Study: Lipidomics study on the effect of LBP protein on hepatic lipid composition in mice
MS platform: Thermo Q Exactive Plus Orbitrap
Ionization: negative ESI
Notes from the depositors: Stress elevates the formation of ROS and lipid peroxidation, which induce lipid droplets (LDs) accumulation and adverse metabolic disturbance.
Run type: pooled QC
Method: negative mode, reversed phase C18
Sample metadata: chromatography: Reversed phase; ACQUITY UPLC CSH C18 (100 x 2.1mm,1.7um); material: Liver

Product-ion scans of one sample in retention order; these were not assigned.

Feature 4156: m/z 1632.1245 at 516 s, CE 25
168.042:50, 255.233:573
283.243:194, 301.235:113
303.233:716, 327.233:489
480.308:159, 766.539:900
790.539:1000, 826.567:42

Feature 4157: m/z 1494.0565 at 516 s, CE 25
255.233:959, 256.237:203
277.217:546, 283.243:444
301.234:211, 327.233:1000
328.237:348, 713.497:214
762.509:821, 763.511:920

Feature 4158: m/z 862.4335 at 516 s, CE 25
141.960:704, 152.995:617
255.232:905, 327.234:862
502.364:475, 518.200:708
649.808:471, 649.950:438
802.394:1000, 844.425:665

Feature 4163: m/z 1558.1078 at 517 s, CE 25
253.217:590, 255.233:571
281.248:58, 301.218:70
303.233:740, 327.231:51
480.309:114, 716.524:930
766.540:1000, 776.534:135

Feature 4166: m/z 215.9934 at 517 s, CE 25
144.008:17, 215.993:1000

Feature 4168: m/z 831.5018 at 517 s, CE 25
255.233:500, 256.236:476
303.233:336, 304.237:654
305.239:696, 306.244:385
327.234:392, 328.235:338
763.513:873, 771.553:1000

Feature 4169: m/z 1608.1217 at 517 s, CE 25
85.170:37, 255.233:311
259.243:42, 303.233:854
480.310:95, 766.539:1000
826.561:46

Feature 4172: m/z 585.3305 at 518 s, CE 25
159.084:1000, 301.236:36

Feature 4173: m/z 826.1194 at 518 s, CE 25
168.043:31, 224.069:25
255.233:379, 259.243:56
303.233:1000, 480.309:93
766.540:565

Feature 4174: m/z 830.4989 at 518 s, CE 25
255.233:411, 256.236:314
257.239:184, 303.233:405
304.236:719, 305.239:613
306.242:303, 327.233:279
762.509:271, 770.552:1000

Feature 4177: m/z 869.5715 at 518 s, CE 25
87.008:326, 88.003:1000
255.233:51, 301.203:160
301.247:120, 303.233:109
443.459:48, 552.629:52
725.602:54, 766.539:66

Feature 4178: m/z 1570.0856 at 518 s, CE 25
196.038:63, 255.233:653
283.243:345, 327.233:958
328.235:76, 329.249:74
452.281:160, 762.508:1000
763.511:136, 788.526:79

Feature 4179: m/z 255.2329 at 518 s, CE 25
110.931:34, 255.233:1000

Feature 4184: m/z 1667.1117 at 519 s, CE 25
78.958:48, 152.995:59
241.012:195, 283.264:174
303.233:184, 304.236:52
419.257:105, 581.310:97
885.550:940, 886.553:1000

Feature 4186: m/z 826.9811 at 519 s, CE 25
168.042:34, 224.068:29
255.233:392, 256.236:54
259.243:67, 303.233:1000
304.236:174, 480.309:81
766.539:378, 767.543:251

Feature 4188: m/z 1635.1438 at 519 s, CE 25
255.233:632, 303.233:1000
304.237:303, 329.248:502
330.251:178, 480.310:127
766.539:603, 767.543:537
792.554:605, 793.558:575

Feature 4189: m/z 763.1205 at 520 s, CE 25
140.011:126, 229.196:84
255.233:928, 256.236:488
283.243:416, 284.246:330
327.233:1000, 328.236:876
452.279:194, 453.283:142

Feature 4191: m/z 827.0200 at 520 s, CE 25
168.042:28, 255.233:390
256.236:44, 259.243:64
303.233:1000, 304.236:159
480.309:94, 766.539:458
767.543:197

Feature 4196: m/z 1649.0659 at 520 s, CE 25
78.958:21, 98.393:35
152.995:34, 223.001:24
241.012:117, 283.264:113
303.233:126, 419.257:71
581.311:76, 885.550:1000

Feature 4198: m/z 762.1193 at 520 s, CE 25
140.011:68, 196.037:60
229.196:62, 255.233:779
283.243:432, 327.233:1000
434.270:31, 452.278:203

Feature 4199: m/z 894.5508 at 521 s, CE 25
112.985:1000, 121.143:27
255.232:129, 283.242:55
301.218:43, 327.233:196
762.513:167, 766.547:30
894.554:179

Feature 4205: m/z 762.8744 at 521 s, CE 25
140.011:83, 196.037:63
229.196:59, 255.233:852
256.236:37, 283.243:431
327.233:1000, 328.236:87
434.268:37, 452.278:195

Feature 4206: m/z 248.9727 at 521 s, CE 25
248.973:1000, 249.036:11
249.149:6

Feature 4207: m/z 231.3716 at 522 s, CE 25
99.925:596, 100.932:122
115.920:666, 116.928:306
143.951:304, 144.922:392
175.941:466, 186.933:225
187.941:1000, 218.923:120

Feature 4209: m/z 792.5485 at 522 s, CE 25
168.042:57, 224.069:41
255.233:269, 259.243:71
281.248:441, 303.233:1000
329.248:563, 480.309:47
506.325:94, 792.555:427

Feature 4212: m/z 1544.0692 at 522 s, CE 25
84.722:35, 140.011:46
196.038:31, 229.196:43
255.233:545, 283.243:296
327.233:840, 434.267:25
452.279:161, 762.508:1000

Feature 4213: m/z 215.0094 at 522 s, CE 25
214.960:8, 214.970:6
215.009:1000, 215.058:7
215.128:10

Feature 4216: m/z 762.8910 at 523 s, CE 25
140.011:75, 196.037:62
229.196:63, 255.233:776
256.236:46, 283.243:430
284.246:39, 327.233:1000
328.236:104, 452.278:168

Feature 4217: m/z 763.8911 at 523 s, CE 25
140.011:130, 196.037:91
255.233:996, 256.236:581
283.243:416, 284.247:400
327.233:926, 328.236:1000
452.278:164, 453.282:188

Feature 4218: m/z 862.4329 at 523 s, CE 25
78.958:358, 152.995:366
179.891:391, 196.894:438
255.233:794, 281.249:345
301.222:464, 518.197:967
802.387:1000, 844.419:676

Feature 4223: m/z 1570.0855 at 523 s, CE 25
255.233:605, 281.249:161
283.243:375, 327.233:1000
328.236:324, 452.278:155
762.508:679, 763.512:625
788.524:169, 789.528:163

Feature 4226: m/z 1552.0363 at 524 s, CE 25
140.011:48, 229.196:55
255.233:325, 281.249:370
283.243:361, 327.233:1000
452.279:85, 478.293:100
762.508:541, 788.524:594

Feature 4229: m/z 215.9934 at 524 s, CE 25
144.008:19, 215.993:1000

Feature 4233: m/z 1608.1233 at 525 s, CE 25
255.233:379, 256.236:85
281.249:53, 301.205:65
303.233:1000, 304.236:294
327.233:56, 480.310:120
766.540:833, 767.543:752

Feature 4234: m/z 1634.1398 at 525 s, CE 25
255.233:208, 259.243:57
281.249:191, 303.233:1000
329.248:36, 480.308:53
506.325:42, 766.540:577
792.555:612, 885.551:52

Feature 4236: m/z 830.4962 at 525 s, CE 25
255.233:685, 283.242:295
303.234:178, 304.236:303
305.239:303, 306.242:104
327.233:934, 452.277:188
762.509:1000, 770.554:440

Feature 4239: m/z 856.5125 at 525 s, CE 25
281.249:701, 283.242:384
303.233:162, 304.237:275
305.239:250, 306.242:101
327.233:1000, 478.294:209
788.524:916, 796.567:385

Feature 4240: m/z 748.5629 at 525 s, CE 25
152.995:133, 171.006:38
255.233:388, 256.236:261
281.249:1000, 282.252:830
391.226:36, 392.229:36
483.273:32, 484.276:43

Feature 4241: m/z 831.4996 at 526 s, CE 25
255.233:427, 256.236:274
283.243:194, 284.246:162
305.239:113, 327.234:529
328.237:537, 453.283:103
763.514:1000, 771.547:176

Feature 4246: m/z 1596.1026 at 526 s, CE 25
78.958:37, 140.011:48
196.038:36, 229.196:39
281.249:624, 283.243:331
301.216:46, 327.233:877
478.294:141, 788.524:1000

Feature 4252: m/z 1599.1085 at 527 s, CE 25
281.248:671, 282.252:506
283.242:315, 327.233:657
328.236:914, 329.240:333
399.846:233, 788.525:344
789.526:1000, 790.531:890

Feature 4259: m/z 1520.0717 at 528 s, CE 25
229.196:59, 255.233:727
256.236:169, 283.243:354
284.246:112, 327.233:1000
328.236:334, 452.278:180
762.508:835, 763.511:825

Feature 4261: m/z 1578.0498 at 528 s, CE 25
87.614:36, 98.258:35
140.011:56, 281.249:521
283.243:332, 301.234:81
327.233:881, 478.291:161
552.319:35, 788.524:1000

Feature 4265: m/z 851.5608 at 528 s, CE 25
255.233:402, 256.236:238
283.242:213, 284.246:144
327.233:485, 328.237:489
480.310:79, 481.314:94
791.543:1000, 851.571:54

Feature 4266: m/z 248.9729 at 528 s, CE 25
204.914:5, 248.973:1000

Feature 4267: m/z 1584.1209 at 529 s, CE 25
255.233:666, 256.236:139
279.233:1000, 280.236:249
303.233:909, 304.236:270
742.540:782, 743.543:700
766.540:724, 767.543:745

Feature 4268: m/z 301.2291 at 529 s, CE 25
115.221:395, 197.209:437
301.230:1000

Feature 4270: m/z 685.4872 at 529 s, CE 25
255.233:348, 279.233:1000
301.219:60, 423.254:56
685.482:195

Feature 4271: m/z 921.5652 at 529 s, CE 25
138.098:88, 152.995:119
284.270:142, 301.211:175
301.245:181, 327.232:222
328.236:194, 505.764:116
757.951:110, 921.572:1000

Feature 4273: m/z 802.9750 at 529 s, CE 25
168.042:23, 255.233:326
256.236:28, 279.233:1000
280.236:104, 480.310:60
742.540:322, 743.544:137

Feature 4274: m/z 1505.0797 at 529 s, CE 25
83.057:32, 152.995:46
255.233:246, 281.249:665
391.225:24, 483.272:20
687.540:53, 747.359:21
747.519:1000

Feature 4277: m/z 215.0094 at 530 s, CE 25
215.009:1000, 215.049:6
215.058:9, 215.128:8

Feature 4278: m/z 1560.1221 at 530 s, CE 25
82.504:35, 255.233:268
279.233:885, 480.310:59
742.540:1000, 802.562:55

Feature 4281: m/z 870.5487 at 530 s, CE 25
112.985:1000, 113.024:24
255.233:124, 279.234:34
301.202:26, 301.245:25
303.233:337, 738.508:166
742.544:25, 870.550:224

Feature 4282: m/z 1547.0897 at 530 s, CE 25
140.011:63, 281.249:747
282.252:199, 283.243:348
284.246:118, 327.233:1000
328.237:354, 478.295:155
788.525:774, 789.527:876

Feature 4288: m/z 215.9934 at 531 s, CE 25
144.008:19, 215.993:1000

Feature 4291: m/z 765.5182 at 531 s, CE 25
255.233:517, 256.236:583
257.239:310, 284.246:286
285.250:185, 327.233:309
328.237:613, 329.240:500
330.243:219, 765.518:1000

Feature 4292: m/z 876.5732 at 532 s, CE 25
255.233:408, 279.233:1000
281.254:271, 283.270:244
301.223:196, 303.233:248
327.233:423, 714.508:823
816.555:672, 876.565:780

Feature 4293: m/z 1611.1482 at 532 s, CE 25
255.233:360, 279.233:1000
280.237:316, 281.249:324
303.233:824, 304.237:266
742.540:719, 743.543:584
792.556:717, 793.559:661

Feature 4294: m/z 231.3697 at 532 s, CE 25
99.924:735, 115.920:627
116.928:215, 143.951:283
144.891:142, 144.922:284
168.041:138, 175.941:337
186.934:175, 187.942:1000

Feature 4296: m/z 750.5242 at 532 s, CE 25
78.958:29, 168.043:106
255.234:23, 281.248:30
282.251:40, 283.255:21
303.233:22, 689.563:50
690.564:1000, 750.525:101

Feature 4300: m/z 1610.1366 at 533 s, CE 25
255.233:399, 279.233:1000
281.249:352, 303.233:862
329.248:76, 480.309:80
742.540:943, 766.538:129
768.555:132, 792.556:964

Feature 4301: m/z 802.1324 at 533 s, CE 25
255.233:320, 279.233:1000
480.309:64, 742.540:651

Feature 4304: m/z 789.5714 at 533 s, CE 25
140.011:125, 196.037:92
281.249:958, 282.252:647
283.243:450, 284.246:349
327.233:1000, 328.236:947
478.293:160, 479.297:184

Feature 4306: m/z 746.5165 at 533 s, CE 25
89.023:227, 101.024:255
280.236:177, 281.239:179
303.233:967, 460.285:176
537.507:261, 538.512:543
700.568:1000, 746.514:500

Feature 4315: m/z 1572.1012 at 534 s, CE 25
140.010:60, 281.248:552
283.242:322, 301.200:49
301.236:58, 307.264:124
327.233:1000, 478.294:142
788.524:913, 814.539:200

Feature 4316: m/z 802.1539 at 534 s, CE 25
255.233:312, 279.233:1000
301.215:22, 480.310:57
742.539:561

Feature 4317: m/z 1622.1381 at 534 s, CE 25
255.232:242, 269.248:300
279.233:806, 283.243:172
301.224:125, 327.233:514
494.326:65, 742.540:979
804.555:1000, 1191.378:49

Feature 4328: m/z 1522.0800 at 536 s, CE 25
82.056:25, 140.011:32
196.037:24, 255.233:425
259.243:51, 303.233:1000
327.233:31, 452.279:98
738.509:701, 763.513:32

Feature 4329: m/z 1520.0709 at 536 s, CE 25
196.038:49, 255.233:828
259.244:42, 283.243:289
303.233:742, 327.233:843
434.272:42, 452.278:211
738.508:460, 762.508:1000

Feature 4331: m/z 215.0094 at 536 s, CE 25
215.009:1000, 215.048:5
215.058:9, 215.128:9

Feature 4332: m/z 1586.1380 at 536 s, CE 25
255.233:166, 256.236:32
279.233:1000, 280.236:264
281.249:229, 282.252:61
742.540:377, 743.543:341
768.555:383, 769.559:373

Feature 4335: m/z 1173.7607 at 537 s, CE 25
205.159:6, 257.155:66
277.182:6, 459.238:7
605.390:9, 677.404:12
712.450:7, 895.569:13
1081.613:6, 1173.762:1000

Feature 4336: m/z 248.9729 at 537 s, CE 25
248.973:1000, 249.036:12
249.150:6

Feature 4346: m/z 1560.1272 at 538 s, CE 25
255.233:338, 256.236:76
279.233:1000, 280.236:262
303.234:32, 480.310:58
742.540:745, 743.543:710
802.562:47, 803.563:47

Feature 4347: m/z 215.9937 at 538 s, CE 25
144.009:19, 215.993:1000

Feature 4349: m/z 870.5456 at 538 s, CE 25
87.008:35, 112.985:1000
208.140:35, 255.232:88
301.229:104, 303.234:253
569.719:36, 570.647:35
738.508:128, 870.553:143

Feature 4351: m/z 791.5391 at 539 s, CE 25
279.233:601, 280.236:400
281.248:127, 282.251:117
327.233:216, 328.237:271
329.240:134, 331.264:1000
332.268:997, 791.542:878

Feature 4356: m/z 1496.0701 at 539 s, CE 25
82.056:27, 140.011:25
255.233:382, 259.243:61
303.233:1000, 452.278:94
738.508:759

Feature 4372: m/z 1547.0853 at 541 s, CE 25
255.233:411, 281.249:143
303.233:1000, 304.236:280
327.234:107, 329.249:91
738.507:370, 739.512:367
764.522:126, 765.520:115

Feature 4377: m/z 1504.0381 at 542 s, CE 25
140.011:28, 255.233:247
259.243:62, 281.248:193
303.233:1000, 329.248:96
452.279:57, 478.293:45
738.509:353, 764.524:399

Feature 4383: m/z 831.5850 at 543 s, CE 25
255.234:54, 279.233:615
280.236:714, 281.242:485
282.250:348, 283.254:178
301.219:84, 769.555:59
770.558:109, 771.563:1000

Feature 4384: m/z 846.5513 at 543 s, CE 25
89.024:52, 152.995:78
255.233:420, 279.233:1000
299.260:129, 301.226:54
391.223:80, 452.278:106
714.510:523, 846.555:736

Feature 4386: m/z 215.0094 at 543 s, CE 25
214.960:5, 215.009:1000
215.049:6, 215.058:9
215.127:10

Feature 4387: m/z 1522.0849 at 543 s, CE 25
140.011:27, 196.038:27
255.233:97, 259.243:57
281.248:356, 303.233:1000
329.249:48, 478.294:80
738.508:126, 764.524:652

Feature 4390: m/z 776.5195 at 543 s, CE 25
253.217:153, 269.249:893
270.252:501, 283.240:445
284.243:361, 301.224:176
327.233:1000, 328.236:938
466.295:157, 467.296:194

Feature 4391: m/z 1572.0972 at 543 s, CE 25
84.946:23, 140.010:27
196.037:26, 255.232:38
259.243:68, 281.249:397
303.233:1000, 329.248:51
478.295:92, 764.524:688

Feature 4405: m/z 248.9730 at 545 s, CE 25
248.911:8, 248.973:1000
249.035:9, 249.150:6

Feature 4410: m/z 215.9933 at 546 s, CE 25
144.008:21, 215.993:1000

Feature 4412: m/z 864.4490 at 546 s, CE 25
269.249:490, 281.249:169
283.242:289, 301.223:252
327.233:835, 328.236:168
804.401:298, 804.563:1000
846.439:211, 864.444:681

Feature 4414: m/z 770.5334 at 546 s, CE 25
255.233:363, 256.236:276
279.233:1000, 280.236:213
281.245:145, 282.252:98
283.264:215, 305.248:636
306.252:763, 307.255:360

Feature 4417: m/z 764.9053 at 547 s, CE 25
140.011:37, 196.037:27
255.233:34, 259.243:71
281.249:454, 282.251:35
303.233:1000, 304.237:90
329.248:53, 478.294:80

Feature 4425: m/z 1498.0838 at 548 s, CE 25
255.233:324, 279.233:1000
301.228:21, 452.278:53
714.508:656

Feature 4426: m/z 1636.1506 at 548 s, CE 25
255.234:769, 301.221:549
305.247:941, 306.251:292
329.249:521, 330.252:236
768.556:917, 769.563:958
792.554:1000, 793.557:954

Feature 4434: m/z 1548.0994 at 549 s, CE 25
255.232:169, 259.243:49
279.233:303, 281.249:413
301.216:101, 303.233:1000
329.248:92, 478.293:78
714.511:158, 764.524:774

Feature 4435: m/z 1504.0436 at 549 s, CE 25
255.233:438, 279.233:581
281.253:258, 303.233:1000
327.233:554, 714.512:259
738.509:431, 746.512:482
764.520:369, 788.525:484

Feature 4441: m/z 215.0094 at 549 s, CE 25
214.961:7, 215.009:1000
215.059:7, 215.128:10

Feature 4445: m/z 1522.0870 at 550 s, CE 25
255.233:358, 256.236:70
279.233:1000, 280.236:280
303.233:240, 304.237:79
714.509:410, 715.512:347
764.528:68, 765.526:70

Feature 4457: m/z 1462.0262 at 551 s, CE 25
255.233:298, 279.233:1000
280.237:50, 283.243:243
327.233:701, 418.273:64
436.283:216, 452.280:48
714.508:620, 746.513:853

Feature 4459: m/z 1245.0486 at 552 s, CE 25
78.958:27, 140.011:34
168.039:23, 212.869:26
255.233:279, 279.233:1000
452.277:73, 714.508:651
967.505:28
